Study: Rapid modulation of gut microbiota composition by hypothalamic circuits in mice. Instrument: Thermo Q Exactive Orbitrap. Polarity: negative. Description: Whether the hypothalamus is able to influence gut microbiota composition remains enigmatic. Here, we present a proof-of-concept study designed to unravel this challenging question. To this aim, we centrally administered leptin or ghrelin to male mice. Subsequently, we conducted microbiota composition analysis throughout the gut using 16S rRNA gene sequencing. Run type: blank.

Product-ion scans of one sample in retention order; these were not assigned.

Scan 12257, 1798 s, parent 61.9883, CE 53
61.988 100

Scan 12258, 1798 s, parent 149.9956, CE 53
91.989 19
91.994 22
106.006 59
141.119 17
149.996 100

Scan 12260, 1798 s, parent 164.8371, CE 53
61.988 66
91.990 25
113.031 18
118.095 18
152.201 19
164.837 100

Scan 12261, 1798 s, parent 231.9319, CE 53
61.988 100
99.927 11
146.967 5

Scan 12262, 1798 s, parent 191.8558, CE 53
61.988 100
66.088 6
92.999 10
96.867 6
132.980 6
145.864 30
155.041 7
162.145 8
163.874 12

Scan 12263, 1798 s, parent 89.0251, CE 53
51.885 12
56.999 12
60.993 14
63.593 11
86.803 14
89.025 100

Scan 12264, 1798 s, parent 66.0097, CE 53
66.010 100
66.363 1

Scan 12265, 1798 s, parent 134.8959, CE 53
79.967 14
99.927 92
134.896 100

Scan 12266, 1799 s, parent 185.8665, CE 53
61.988 100
91.991 22
102.887 15
139.874 42
157.885 41

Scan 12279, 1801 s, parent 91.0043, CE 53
66.136 93
66.243 100
72.934 96

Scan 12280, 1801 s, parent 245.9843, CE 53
61.988 100

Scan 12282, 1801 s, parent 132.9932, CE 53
68.996 100
112.987 10
115.922 7
